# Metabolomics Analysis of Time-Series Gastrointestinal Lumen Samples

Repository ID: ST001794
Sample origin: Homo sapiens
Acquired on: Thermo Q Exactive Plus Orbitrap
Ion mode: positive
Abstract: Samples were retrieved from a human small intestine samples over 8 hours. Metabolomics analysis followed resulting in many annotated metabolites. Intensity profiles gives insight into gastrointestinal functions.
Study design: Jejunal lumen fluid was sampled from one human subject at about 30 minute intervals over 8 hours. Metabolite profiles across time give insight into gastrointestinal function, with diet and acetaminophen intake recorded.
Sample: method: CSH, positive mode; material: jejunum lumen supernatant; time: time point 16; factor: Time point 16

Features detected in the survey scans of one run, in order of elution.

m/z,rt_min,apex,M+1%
635.5038,7.64,3.2e5,41
579.5366,7.64,1.6e5,-
436.3289,7.64,1.6e5,-
198.1964,7.65,1.3e5,-
214.1478,7.66,7.2e5,-
602.8624,7.66,1.2e5,-
214.0748,7.68,5.7e5,-
180.1602,7.68,1.3e5,-
334.2368,7.68,1.2e5,-
237.0773,7.69,1.6e5,-
490.8714,7.69,1.1e5,-
196.1808,7.70,1.7e5,-
214.1163,7.70,1.6e5,-
198.1966,7.70,1.4e5,-
214.1510,7.72,4.4e5,-
214.0679,7.72,2.1e5,-
469.3306,7.73,1.2e5,-
448.3517,7.73,1.2e5,-
834.6825,7.74,1.2e5,38
648.6314,7.74,1.4e5,59
670.6140,7.75,2.6e5,59
456.8579,7.75,1.2e5,-
196.1601,7.77,1.6e5,-
622.6158,7.78,1.8e5,24
214.0644,7.78,1.7e5,-
644.5973,7.79,2.3e5,56
214.1130,7.80,2.0e5,-
642.5855,7.83,5.5e5,-
614.5532,7.83,4.5e5,-
621.5148,7.83,2.0e5,-
196.1801,7.83,1.4e5,-
584.5601,7.83,1.3e5,-
643.5885,7.85,2.6e5,-
1009.7868,7.85,1.4e5,-
635.4823,7.86,3.1e5,47
684.6310,7.86,2.4e5,-
685.6353,7.86,2.3e5,-
615.5565,7.86,1.8e5,-
698.6467,7.86,1.7e5,49
679.5660,7.86,1.4e5,-
788.6060,7.86,1.3e5,-
641.5638,7.86,1.2e5,-
334.2366,7.87,1.4e5,-
366.3744,7.87,1.2e5,-
181.1705,7.87,1.2e5,-
214.9578,7.87,2.2e5,-
773.2774,7.87,1.7e5,73
772.2770,7.88,2.0e5,-
864.6930,7.88,1.2e5,31
350.2555,7.90,1.5e5,-
198.1965,7.90,1.3e5,-
180.1027,7.90,1.2e5,-
214.0346,7.90,7.3e5,-
198.1776,7.90,3.1e5,-
277.2173,7.90,1.8e5,-
478.8456,7.91,1.3e5,-
158.0198,7.91,1.2e5,-
167.1550,7.93,1.5e5,-
142.0044,7.94,4.0e5,-
196.1808,7.94,1.7e5,-
430.2451,7.95,3.1e5,-
896.7196,7.95,3.0e5,45
769.4532,7.95,2.5e5,67
213.2284,7.95,2.3e5,-
804.5493,7.95,2.2e5,-
874.7373,7.95,1.3e5,-
352.2474,7.95,1.2e5,-
158.0353,7.96,1.5e5,-
398.8990,7.96,1.4e5,-
214.0304,7.96,5.0e5,-
196.1821,7.96,1.8e5,-
159.0273,7.96,1.6e5,-
836.6981,7.97,1.5e5,37
214.0646,7.99,2.0e5,-
209.2021,7.99,1.1e5,-
214.1062,8.00,5.0e5,-
214.0339,8.01,7.8e5,-
669.5401,8.01,3.8e5,57
142.0043,8.01,3.5e5,-
648.6107,8.01,1.9e5,-
613.5736,8.02,4.1e5,58
214.0679,8.02,2.1e5,-
196.1621,8.02,1.5e5,-
214.1164,8.02,1.5e5,-
214.0611,8.03,1.2e5,-
196.1599,8.04,1.7e5,-
158.0199,8.06,1.2e5,-
214.1459,8.08,7.3e5,-
880.7251,8.08,1.5e5,-
787.6026,8.08,1.5e5,59
881.7279,8.08,1.4e5,-
636.6317,8.08,1.3e5,-
227.2074,8.08,1.2e5,-
410.8577,8.09,1.6e5,-
180.1602,8.09,1.4e5,-
688.6242,8.09,1.4e5,-
232.1151,8.09,1.3e5,-
214.0324,8.10,7.2e5,-
813.5715,8.10,2.9e5,62
933.2741,8.10,2.7e5,-
